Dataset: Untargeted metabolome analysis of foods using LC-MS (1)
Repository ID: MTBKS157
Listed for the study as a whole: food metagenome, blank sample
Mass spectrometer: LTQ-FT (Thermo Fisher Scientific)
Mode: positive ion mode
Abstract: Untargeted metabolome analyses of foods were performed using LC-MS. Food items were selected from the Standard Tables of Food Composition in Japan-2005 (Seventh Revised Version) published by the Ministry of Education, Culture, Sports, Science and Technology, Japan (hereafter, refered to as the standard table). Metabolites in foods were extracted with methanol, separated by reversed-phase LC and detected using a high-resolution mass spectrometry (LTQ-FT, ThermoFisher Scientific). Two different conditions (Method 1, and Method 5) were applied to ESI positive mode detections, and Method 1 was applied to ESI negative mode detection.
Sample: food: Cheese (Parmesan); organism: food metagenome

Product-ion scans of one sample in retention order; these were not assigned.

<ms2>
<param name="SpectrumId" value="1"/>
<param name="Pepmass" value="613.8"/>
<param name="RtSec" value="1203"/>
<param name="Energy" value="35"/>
<masses>204.1 335.5 376.4 394.3 395.3 422.2 451.1 481.0 482.3 483.0 484.3 498.3 521.1 530.0 551.6 583.7</masses>
<heights>529 190 237 1000 124 190 197 208 425 69 281 87 453 831 190 134</heights>
</ms2>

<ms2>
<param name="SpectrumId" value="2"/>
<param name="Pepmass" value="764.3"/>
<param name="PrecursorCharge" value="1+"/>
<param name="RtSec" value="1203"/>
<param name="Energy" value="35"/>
<masses>351.4 453.2 543.2 561.3 663.2 692.3 746.3</masses>
<heights>59 85 1000 73 173 64 246</heights>
</ms2>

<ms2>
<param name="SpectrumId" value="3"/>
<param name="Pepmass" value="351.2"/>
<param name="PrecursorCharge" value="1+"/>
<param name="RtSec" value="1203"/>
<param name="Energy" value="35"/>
<masses>220.0</masses>
<heights>1000</heights>
</ms2>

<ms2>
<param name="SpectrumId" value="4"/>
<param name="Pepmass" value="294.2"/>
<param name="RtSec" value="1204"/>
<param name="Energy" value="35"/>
<masses>143.9 276.1</masses>
<heights>41 1000</heights>
</ms2>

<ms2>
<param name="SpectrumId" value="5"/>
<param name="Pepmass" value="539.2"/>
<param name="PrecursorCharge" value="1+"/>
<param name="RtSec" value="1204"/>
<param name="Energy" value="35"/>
<masses>228.0 318.1 336.1 431.0 521.0</masses>
<heights>82 875 112 105 1000</heights>
</ms2>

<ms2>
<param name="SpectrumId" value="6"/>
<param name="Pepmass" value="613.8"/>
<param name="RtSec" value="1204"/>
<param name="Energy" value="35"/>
<masses>264.0 306.5 340.0 372.3 394.3 395.1 413.1 417.0 422.4 426.3 460.2 464.0 464.8 466.2 478.1 481.0 482.3 483.2 496.9 497.7 541.5 553.3 555.3 566.2 568.2 577.2 583.4</masses>
<heights>52 78 180 92 1000 200 89 119 225 48 59 152 52 104 44 85 158 404 130 153 122 41 76 154 191 89 44</heights>
</ms2>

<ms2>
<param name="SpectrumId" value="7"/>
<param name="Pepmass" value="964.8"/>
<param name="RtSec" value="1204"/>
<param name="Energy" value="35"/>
<masses>557.4 559.3 600.7 657.2 703.6 711.4 727.3 756.3 771.9 846.3 850.0 937.3 946.6</masses>
<heights>202 448 439 227 449 560 377 176 1000 364 778 784 497</heights>
</ms2>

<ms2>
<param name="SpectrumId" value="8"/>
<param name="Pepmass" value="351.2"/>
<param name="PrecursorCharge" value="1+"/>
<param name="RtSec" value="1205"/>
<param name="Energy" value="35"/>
<masses>220.1</masses>
<heights>1000</heights>
</ms2>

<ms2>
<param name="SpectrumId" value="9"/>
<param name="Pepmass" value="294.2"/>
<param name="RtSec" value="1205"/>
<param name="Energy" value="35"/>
<masses>144.0 276.1</masses>
<heights>47 1000</heights>
</ms2>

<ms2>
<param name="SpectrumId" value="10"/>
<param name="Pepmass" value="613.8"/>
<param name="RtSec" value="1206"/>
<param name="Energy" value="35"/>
<masses>394.2 395.1 467.1 481.9 484.3 487.3 495.0 555.9 595.0</masses>
<heights>1000 182 95 252 245 269 132 523 188</heights>
</ms2>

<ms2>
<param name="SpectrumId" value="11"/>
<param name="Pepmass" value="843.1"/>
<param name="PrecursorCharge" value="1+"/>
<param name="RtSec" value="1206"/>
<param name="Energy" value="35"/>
<masses>418.3 534.2 558.2 559.5 584.2 585.2 623.2 651.9 658.4 691.4 695.3 696.1 710.9 712.0 725.1 726.6 730.6 741.2 754.3 777.2 785.5</masses>
<heights>243 140 245 356 117 283 140 810 263 332 378 255 534 1000 343 163 200 838 592 279 208</heights>
</ms2>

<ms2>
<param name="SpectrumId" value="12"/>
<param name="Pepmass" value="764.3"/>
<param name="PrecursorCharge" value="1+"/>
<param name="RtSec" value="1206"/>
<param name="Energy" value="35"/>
<masses>453.2 543.3 561.4 663.3 692.4 746.4</masses>
<heights>97 1000 65 113 93 223</heights>
</ms2>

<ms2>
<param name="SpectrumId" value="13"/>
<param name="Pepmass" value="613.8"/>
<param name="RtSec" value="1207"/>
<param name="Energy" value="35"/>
<masses>219.5 394.3 412.3 413.1 420.9 422.2 480.9 481.7 531.1 556.3 576.1</masses>
<heights>71 1000 142 94 124 188 79 62 110 193 93</heights>
</ms2>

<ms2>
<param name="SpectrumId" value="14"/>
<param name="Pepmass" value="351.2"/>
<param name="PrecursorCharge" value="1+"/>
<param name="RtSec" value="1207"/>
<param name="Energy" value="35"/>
<masses>148.0 155.4 177.1 191.0 202.9 204.9 220.1 221.1 234.1 236.1 237.3 307.9 316.1 324.2 343.7</masses>
<heights>93 50 54 81 51 238 925 1000 45 41 48 46 49 63 42</heights>
</ms2>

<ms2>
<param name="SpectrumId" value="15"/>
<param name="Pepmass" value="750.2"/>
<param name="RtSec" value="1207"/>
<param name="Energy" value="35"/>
<masses>325.8 556.8 589.3 618.5 637.1 648.5 704.5 713.8 745.1 748.0</masses>
<heights>698 331 537 609 1000 390 163 517 372 282</heights>
</ms2>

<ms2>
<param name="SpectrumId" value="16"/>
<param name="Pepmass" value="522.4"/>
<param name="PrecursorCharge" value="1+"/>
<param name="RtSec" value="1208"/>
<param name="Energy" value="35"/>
<masses>205.6 211.0 260.7 318.3 336.9 366.2 375.1 385.9 391.0 404.2 405.3 406.0 415.8 417.6 431.9 476.4 486.3 504.4 505.4 506.5 512.8</masses>
<heights>96 51 115 46 44 61 51 40 1000 92 56 166 69 116 51 173 66 277 152 66 218</heights>
</ms2>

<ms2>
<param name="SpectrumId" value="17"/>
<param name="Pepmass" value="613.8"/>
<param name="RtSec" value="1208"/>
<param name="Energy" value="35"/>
<masses>394.2 447.4 461.5 465.5 478.7 492.0 498.4 514.4 546.2 566.9 578.4</masses>
<heights>1000 563 128 319 264 310 132 263 686 330 472</heights>
</ms2>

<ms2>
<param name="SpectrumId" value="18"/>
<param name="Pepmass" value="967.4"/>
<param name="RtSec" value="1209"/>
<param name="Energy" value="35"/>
<masses>585.4 746.5 792.1 817.6 901.7 909.1 921.1 949.0 949.8</masses>
<heights>100 174 376 613 125 201 298 1000 271</heights>
</ms2>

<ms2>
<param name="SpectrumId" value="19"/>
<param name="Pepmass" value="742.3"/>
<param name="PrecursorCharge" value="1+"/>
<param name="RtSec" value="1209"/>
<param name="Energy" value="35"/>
<masses>318.1 354.1 413.0 430.9 521.1 539.1 723.7 724.3</masses>
<heights>230 75 100 140 1000 100 260 629</heights>
</ms2>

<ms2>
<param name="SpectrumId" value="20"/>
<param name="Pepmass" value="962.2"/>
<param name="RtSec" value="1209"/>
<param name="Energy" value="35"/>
<masses>295.3 437.5 508.4 554.4 555.4 556.1 641.9 655.6 674.8 719.4 728.0 742.2 758.7 759.4 796.7 811.0 822.7 830.6 843.9 853.7 857.0 860.9 897.3 904.3 944.1</masses>
<heights>115 60 215 188 1000 75 252 192 60 337 81 76 47 108 184 133 52 64 268 107 341 56 444 227 566</heights>
</ms2>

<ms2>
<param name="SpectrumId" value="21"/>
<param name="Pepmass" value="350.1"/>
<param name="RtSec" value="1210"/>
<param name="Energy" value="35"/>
<masses>127.1 130.0 148.0 175.1 202.9 332.0</masses>
<heights>88 46 365 225 1000 73</heights>
</ms2>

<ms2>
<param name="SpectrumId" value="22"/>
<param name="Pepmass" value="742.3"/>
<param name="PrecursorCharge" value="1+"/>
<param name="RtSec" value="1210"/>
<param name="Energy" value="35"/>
<masses>318.2 336.1 431.1 521.2 539.2 706.2 724.2</masses>
<heights>209 93 55 1000 267 44 609</heights>
</ms2>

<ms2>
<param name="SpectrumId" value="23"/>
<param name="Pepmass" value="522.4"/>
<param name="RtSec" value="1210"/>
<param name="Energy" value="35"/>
<masses>141.4 187.8 281.3 360.7 391.5 394.1 405.2 406.2 439.0 440.1 461.4 486.5</masses>
<heights>748 370 185 280 301 507 369 521 570 214 1000 508</heights>
</ms2>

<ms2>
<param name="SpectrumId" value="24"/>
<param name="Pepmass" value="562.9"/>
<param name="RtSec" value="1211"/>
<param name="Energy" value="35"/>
<masses>340.3 341.3 352.2 401.1 430.1 431.2 448.4 460.3 461.1 462.4 472.4 489.8 490.5 491.3 519.5 544.4 545.5</masses>
<heights>249 470 61 43 74 78 68 115 174 43 176 67 192 69 84 1000 92</heights>
</ms2>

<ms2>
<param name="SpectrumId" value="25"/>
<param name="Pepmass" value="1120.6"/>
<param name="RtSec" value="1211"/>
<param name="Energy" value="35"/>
<masses>407.5 614.1 649.4 712.8 898.2 992.1</masses>
<heights>475 610 261 333 1000 850</heights>
</ms2>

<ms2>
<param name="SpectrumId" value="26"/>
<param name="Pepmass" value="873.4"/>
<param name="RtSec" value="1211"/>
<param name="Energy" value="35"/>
<masses>373.0 741.3 742.2</masses>
<heights>635 1000 507</heights>
</ms2>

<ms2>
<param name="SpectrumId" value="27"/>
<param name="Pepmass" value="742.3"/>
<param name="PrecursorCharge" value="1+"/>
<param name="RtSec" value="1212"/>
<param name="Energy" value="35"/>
<masses>318.1 431.1 521.2 538.9 724.2</masses>
<heights>185 48 1000 190 478</heights>
</ms2>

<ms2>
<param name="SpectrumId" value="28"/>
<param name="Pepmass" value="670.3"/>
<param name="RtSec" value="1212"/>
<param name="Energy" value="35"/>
<masses>248.3 329.5 347.1 377.0 381.2 410.4 448.3 492.4 496.2 497.1 515.1 521.2 532.3 533.6 540.0 551.5 556.3 559.1 568.7 585.4 602.0 606.3 622.1 632.2 634.1 652.3 653.8 660.9</masses>
<heights>158 254 141 226 73 302 206 104 184 201 153 279 1000 73 353 218 122 313 317 146 103 194 407 224 164 150 314 102</heights>
</ms2>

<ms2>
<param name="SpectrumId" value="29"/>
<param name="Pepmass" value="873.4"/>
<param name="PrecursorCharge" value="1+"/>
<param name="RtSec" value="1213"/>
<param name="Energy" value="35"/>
<masses>404.8 605.9 638.4 640.9 682.2 687.1 690.2 741.9 758.4 788.3 815.7 818.2 827.2 828.8 836.6</masses>
<heights>124 146 393 449 370 234 1000 247 215 674 192 279 181 211 323</heights>
</ms2>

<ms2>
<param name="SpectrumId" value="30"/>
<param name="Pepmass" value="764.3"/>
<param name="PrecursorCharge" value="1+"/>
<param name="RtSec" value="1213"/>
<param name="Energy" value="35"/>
<masses>351.4 453.2 454.1 543.3 544.3 561.4 663.3 664.4 692.3 693.3 746.4 747.4</masses>
<heights>59 91 56 1000 857 44 108 84 66 73 148 140</heights>
</ms2>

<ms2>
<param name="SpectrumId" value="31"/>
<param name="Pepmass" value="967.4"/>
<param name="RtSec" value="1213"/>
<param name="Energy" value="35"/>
<masses>445.4 668.4 786.1 815.5 927.8</masses>
<heights>301 1000 689 702 482</heights>
</ms2>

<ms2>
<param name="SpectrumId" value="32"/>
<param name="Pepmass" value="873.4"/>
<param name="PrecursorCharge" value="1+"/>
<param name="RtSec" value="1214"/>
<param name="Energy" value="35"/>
<masses>309.0 402.7 518.3 594.3 667.4 689.7 714.3 730.1 757.8 758.5 813.3 828.1 833.7 847.7 855.4 856.2 873.0</masses>
<heights>174 202 464 191 271 542 815 871 707 638 447 640 637 247 203 320 1000</heights>
</ms2>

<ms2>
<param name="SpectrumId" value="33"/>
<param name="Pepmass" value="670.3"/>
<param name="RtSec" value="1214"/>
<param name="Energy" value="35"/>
<masses>240.1 330.7 431.0 487.6 522.2 539.3 554.1 604.0 626.3 634.6 642.9</masses>
<heights>110 630 177 445 88 365 378 869 386 637 1000</heights>
</ms2>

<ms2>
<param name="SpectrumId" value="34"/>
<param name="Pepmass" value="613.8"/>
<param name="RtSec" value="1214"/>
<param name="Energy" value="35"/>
<masses>301.6 320.3 373.3 412.1 460.2 461.4 466.6 467.3 482.2 485.6 495.4 498.5 521.4 525.3 567.1</masses>
<heights>181 411 125 358 541 525 252 855 177 1000 181 434 120 322 200</heights>
</ms2>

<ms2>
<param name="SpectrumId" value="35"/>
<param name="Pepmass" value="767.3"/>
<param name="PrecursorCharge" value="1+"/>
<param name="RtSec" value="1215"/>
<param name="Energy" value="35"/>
<masses>442.3 540.3 669.4 749.8</masses>
<heights>212 107 1000 45</heights>
</ms2>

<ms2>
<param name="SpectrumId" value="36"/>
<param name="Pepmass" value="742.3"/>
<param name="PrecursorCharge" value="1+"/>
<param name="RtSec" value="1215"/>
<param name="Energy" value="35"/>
<masses>228.4 306.4 318.2 379.7 388.0 413.4 414.3 521.0 522.2 540.4 592.9 725.3</masses>
<heights>146 284 56 44 56 87 61 227 463 41 158 1000</heights>
</ms2>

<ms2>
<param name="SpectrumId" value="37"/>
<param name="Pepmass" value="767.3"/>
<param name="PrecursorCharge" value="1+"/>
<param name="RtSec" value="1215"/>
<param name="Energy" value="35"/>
<masses>442.3 540.3 669.5</masses>
<heights>237 193 1000</heights>
</ms2>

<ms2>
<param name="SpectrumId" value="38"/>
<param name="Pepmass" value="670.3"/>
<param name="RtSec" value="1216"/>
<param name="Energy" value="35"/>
<masses>347.1 425.3 431.3 533.6 539.0 541.3 550.1 554.0 626.2 634.4</masses>
<heights>255 504 129 244 1000 169 110 77 425 343</heights>
</ms2>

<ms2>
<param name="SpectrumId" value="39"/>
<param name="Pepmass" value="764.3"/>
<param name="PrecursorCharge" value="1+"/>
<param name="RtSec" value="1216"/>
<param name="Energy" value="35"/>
<masses>351.3 453.5 454.2 543.3 544.2 545.2 664.4 675.5 690.5 692.5 693.5 746.4 747.3</masses>
<heights>65 56 62 1000 899 51 66 100 40 78 133 95 292</heights>
</ms2>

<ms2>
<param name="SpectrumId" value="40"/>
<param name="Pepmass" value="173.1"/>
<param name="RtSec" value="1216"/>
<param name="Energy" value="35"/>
<masses>74.7 85.9 113.2 116.2 127.3 131.9 142.9 145.2 155.1</masses>
<heights>92 130 123 84 304 1000 129 246 434</heights>
</ms2>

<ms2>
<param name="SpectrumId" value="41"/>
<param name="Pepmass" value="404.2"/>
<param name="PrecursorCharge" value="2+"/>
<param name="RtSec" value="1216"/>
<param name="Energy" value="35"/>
<masses>231.1 244.1 245.1 248.2 266.2 275.2 331.3 357.3 376.4 377.4 381.9 387.2 394.4 395.6 396.4 529.5 542.4 546.5 547.4 548.4 564.4 565.5 644.7 661.5 662.6 679.4</masses>
<heights>87 1000 101 45 238 42 142 41 93 62 49 112 179 485 103 47 126 204 428 89 915 228 45 100 112 41</heights>
</ms2>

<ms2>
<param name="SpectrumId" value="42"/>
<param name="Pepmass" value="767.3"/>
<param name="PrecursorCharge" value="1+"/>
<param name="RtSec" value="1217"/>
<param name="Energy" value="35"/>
<masses>373.4 442.4 539.8 540.4 669.5</masses>
<heights>47 237 40 135 1000</heights>
</ms2>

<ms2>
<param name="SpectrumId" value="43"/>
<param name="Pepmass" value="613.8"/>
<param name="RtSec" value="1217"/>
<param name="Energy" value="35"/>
<masses>261.2 321.7 325.4 335.4 368.2 393.8 395.4 400.3 447.6 460.3 472.4 479.2 480.6 482.7 516.1 516.9 522.2 525.0 529.5 545.0 567.1 568.9 569.9 577.9 584.1 595.0 597.5</masses>
<heights>282 216 711 177 120 127 236 314 108 186 364 304 1000 460 257 402 346 480 203 555 693 180 608 167 431 589 166</heights>
</ms2>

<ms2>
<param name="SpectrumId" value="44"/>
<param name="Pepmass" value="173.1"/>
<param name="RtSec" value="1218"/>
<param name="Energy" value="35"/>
<masses>70.0 86.0 114.0 116.0 124.5 128.0 131.9 155.0 156.1</masses>
<heights>73 113 55 206 68 58 1000 175 169</heights>
</ms2>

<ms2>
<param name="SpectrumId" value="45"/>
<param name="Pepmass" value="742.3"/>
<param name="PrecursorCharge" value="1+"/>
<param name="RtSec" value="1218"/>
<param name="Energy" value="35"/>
<masses>253.0 313.4 319.1 432.4 516.7 521.0 522.2 540.1 580.9 707.1 725.3 726.0</masses>
<heights>91 48 63 73 53 825 1000 153 61 149 289 43</heights>
</ms2>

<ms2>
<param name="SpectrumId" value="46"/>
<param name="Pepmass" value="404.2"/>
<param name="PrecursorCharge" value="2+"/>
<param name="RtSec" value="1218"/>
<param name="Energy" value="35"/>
<masses>147.1 231.1 244.1 245.1 266.3 331.4 357.3 376.4 377.4 381.7 386.9 394.2 395.6 396.3 529.6 542.4 546.7 547.6 548.4 564.4 565.4 661.6 662.6</masses>
<heights>55 86 783 58 96 96 46 93 103 69 208 109 485 111 41 110 159 308 66 1000 230 143 56</heights>
</ms2>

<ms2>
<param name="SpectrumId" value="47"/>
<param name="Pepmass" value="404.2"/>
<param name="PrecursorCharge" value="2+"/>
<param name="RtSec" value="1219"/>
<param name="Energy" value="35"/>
<masses>146.9 227.1 231.1 244.2 245.2 266.2 317.5 331.2 377.4 386.7 387.4 394.4 395.6 396.4 524.4 529.2 542.3 546.4 547.4 548.5 564.4 565.4 661.5 662.5</masses>
<heights>51 55 90 940 107 164 53 106 44 175 51 140 396 83 41 41 132 212 431 93 1000 218 77 42</heights>
</ms2>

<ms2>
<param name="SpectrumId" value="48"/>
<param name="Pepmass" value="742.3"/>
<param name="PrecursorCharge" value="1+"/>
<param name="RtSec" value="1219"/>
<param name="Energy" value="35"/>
<masses>318.0 319.2 373.0 521.0 522.2 539.5 540.2 725.1</masses>
<heights>49 135 65 516 1000 137 405 771</heights>
</ms2>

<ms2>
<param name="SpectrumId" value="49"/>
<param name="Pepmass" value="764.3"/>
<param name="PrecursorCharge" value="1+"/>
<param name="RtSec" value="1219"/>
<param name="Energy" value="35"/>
<masses>453.3 454.2 543.3 544.4 561.3 663.4 664.4 692.4 693.5 746.3 747.4</masses>
<heights>74 83 1000 460 55 118 46 47 70 184 133</heights>
</ms2>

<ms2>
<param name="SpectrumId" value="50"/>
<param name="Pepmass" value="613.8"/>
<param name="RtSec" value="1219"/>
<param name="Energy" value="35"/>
<masses>256.9 275.9 377.4 394.0 423.4 439.0 452.1 481.3 482.4 515.4 577.9</masses>
<heights>282 273 173 319 104 167 492 94 360 157 1000</heights>
</ms2>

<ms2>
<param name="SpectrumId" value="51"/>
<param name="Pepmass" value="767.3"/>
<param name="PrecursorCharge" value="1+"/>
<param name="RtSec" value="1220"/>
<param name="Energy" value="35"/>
<masses>374.3 394.4 442.5 443.3 540.3 541.3 669.5 670.4</masses>
<heights>44 45 139 155 122 68 549 1000</heights>
</ms2>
